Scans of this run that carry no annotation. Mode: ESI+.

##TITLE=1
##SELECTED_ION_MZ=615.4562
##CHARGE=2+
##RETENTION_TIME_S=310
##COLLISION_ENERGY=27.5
327.202=30
309.191=23
283.176=27
265.165=26
239.150=22
221.139=84
199.126=36
177.112=393
175.097=39
168.107=21
161.117=27
155.099=65
149.118=145
146.094=42
134.089=28
133.086=999
131.071=71
124.081=77
121.123=42
117.091=109
113.060=22
111.117=45
107.071=60
102.068=70
97.102=66
90.064=26
89.060=997
87.045=195
85.102=135

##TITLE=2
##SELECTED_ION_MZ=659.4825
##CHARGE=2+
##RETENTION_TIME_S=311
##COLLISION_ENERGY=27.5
719.347=34
371.162=22
309.191=25
283.175=51
265.165=39
221.139=111
199.126=35
177.112=411
175.097=31
161.118=29
155.099=54
149.118=154
146.094=35
134.090=41
133.086=999
131.071=69
124.081=53
121.123=29
117.091=160
113.060=21
111.117=68
107.071=36
102.068=85
97.102=73
96.966=23
96.963=34

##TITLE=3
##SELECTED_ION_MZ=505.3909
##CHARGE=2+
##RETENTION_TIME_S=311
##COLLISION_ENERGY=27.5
385.179=49
327.202=31
283.176=50
265.165=31
239.149=29
232.909=35
221.139=82
216.923=59
199.126=34
177.112=315
175.097=42
164.921=64
155.099=34
149.118=142
146.094=42
135.117=58
133.086=859
131.071=52
130.087=29
124.081=62
121.123=33
117.091=60
111.117=30
107.071=77
102.068=71
97.102=61
96.966=34
89.060=999
87.045=130
85.102=185
83.086=38
80.949=40
80.055=37
73.066=61
73.029=49
71.086=174

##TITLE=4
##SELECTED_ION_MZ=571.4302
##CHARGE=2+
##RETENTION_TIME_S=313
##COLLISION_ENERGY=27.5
513.095=23
327.202=25
283.176=41
265.165=34
239.150=27
221.139=75
199.126=45
177.113=305
175.097=31
164.921=29
155.099=36
149.118=147
146.094=29
134.090=33
133.086=905
131.071=65
124.081=56
121.123=23
117.091=96
111.117=42
107.071=65
102.068=69
99.117=22
97.102=47
96.963=24
89.060=999
87.045=154
85.102=172
83.086=46
80.055=46

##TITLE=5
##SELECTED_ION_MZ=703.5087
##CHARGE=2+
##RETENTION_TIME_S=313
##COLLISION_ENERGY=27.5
367.080=45
327.202=24
288.923=31
283.176=38
265.165=26
239.149=23
221.139=76
199.126=55
178.116=24
177.112=392
175.097=51
161.118=35
155.099=35
149.118=80
146.094=21
134.090=39
133.086=999
131.071=81
125.133=22
124.081=78
121.123=20
117.091=139
113.060=33
111.117=43
102.068=66
97.102=61

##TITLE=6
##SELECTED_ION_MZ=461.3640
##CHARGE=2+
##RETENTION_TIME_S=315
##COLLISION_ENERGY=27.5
503.308=41
371.229=37
349.184=48
327.201=44
283.175=47
239.149=46
221.139=70
191.180=87
177.112=262
164.921=38
149.133=49
149.118=149
146.094=40
135.117=288
134.090=60
133.086=907
124.081=66
121.123=40
121.102=56
120.987=58
107.086=50
107.071=143
102.068=71
97.102=54
96.964=75
90.064=42
89.060=999
87.045=96
85.102=139
83.086=65
80.949=56
80.055=45
73.066=46
71.086=155
66.296=147
66.294=43

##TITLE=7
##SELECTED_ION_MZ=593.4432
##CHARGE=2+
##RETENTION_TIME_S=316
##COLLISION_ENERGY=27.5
283.176=37
265.165=21
221.139=71
199.126=53
177.113=340
175.097=34
164.105=22
161.118=21
155.099=42
149.118=151
146.094=28
134.090=25
133.086=884
131.071=46
124.081=49
121.123=32
117.092=120
111.117=32
107.071=57
102.068=79
97.102=76
96.963=26
89.060=999
87.045=182
85.102=176
83.086=49

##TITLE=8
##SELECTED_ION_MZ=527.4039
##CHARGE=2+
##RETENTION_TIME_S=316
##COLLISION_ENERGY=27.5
357.148=43
327.202=23
283.175=33
265.165=30
221.139=60
199.126=37
195.123=20
178.116=21
177.113=304
175.097=22
164.921=79
155.099=50
149.118=139
146.094=26
135.117=24
134.090=45
133.086=843
131.071=51
124.081=62
121.123=37
117.092=65
111.117=33
107.071=64
102.068=66
99.117=30
97.102=48
96.963=40
90.064=32
89.060=999
87.045=154
85.102=192
83.086=36
80.055=57
73.066=33
73.029=40

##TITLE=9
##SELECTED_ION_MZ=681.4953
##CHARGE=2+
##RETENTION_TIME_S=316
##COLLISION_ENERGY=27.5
327.202=38
283.176=36
265.165=21
239.149=22
221.139=91
199.126=51
177.113=391
175.097=46
161.118=33
159.102=28
155.099=69
149.118=104
146.094=21
134.090=35
133.086=999
131.107=21
131.071=84
124.081=56
121.123=25
117.092=177
113.060=29
111.117=54
102.068=56
97.102=80
96.964=59

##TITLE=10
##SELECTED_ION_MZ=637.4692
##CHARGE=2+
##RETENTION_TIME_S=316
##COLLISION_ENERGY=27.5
581.244=781
525.181=351
469.121=56
453.144=23
393.086=123
371.163=29
337.024=75
309.191=20
283.176=59
265.165=32
239.150=30
221.139=56
219.124=23
199.125=32
177.112=324
175.096=46
164.105=20
161.117=31
155.099=37
149.118=160
146.094=34
135.102=24
133.086=999
131.071=67
124.081=78
121.123=21
117.091=150
111.117=35
107.071=55
102.068=76
99.117=23
97.102=73
96.964=50
89.060=898

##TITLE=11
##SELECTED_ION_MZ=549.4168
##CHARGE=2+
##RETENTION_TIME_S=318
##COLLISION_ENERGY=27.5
327.201=20
283.175=42
265.165=29
221.139=81
199.126=61
177.113=347
175.097=33
155.099=60
149.118=140
146.094=31
135.117=25
133.086=873
131.071=55
124.081=84
121.123=26
117.091=93
111.117=39
107.071=60
102.068=69
97.102=72
95.086=31
89.060=999
87.045=160
85.102=169
83.086=38
81.071=21
80.055=43

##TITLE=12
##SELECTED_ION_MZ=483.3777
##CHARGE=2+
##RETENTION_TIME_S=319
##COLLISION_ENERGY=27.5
357.148=107
288.922=29
283.176=71
239.149=28
221.139=62
220.935=32
199.126=40
178.116=30
177.113=287
155.099=37
149.118=177
146.094=27
135.117=98
134.090=49
133.086=813
131.071=39
124.081=63
121.123=39
117.091=43
111.117=29
107.071=64
102.068=71
97.102=58
96.964=48
90.977=31
90.064=37
89.060=999
87.045=123
85.102=153
83.086=50
80.948=44
80.055=28
73.066=39
73.029=30
71.086=208
69.071=33

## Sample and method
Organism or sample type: Homo sapiens
Acquired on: Thermo Q Exactive Orbitrap
Study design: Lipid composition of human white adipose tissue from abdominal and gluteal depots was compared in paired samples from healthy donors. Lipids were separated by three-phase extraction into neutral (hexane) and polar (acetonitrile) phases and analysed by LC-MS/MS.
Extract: hexane phase (neutral lipids)
Material: adipose tissue
Clinical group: healthy
This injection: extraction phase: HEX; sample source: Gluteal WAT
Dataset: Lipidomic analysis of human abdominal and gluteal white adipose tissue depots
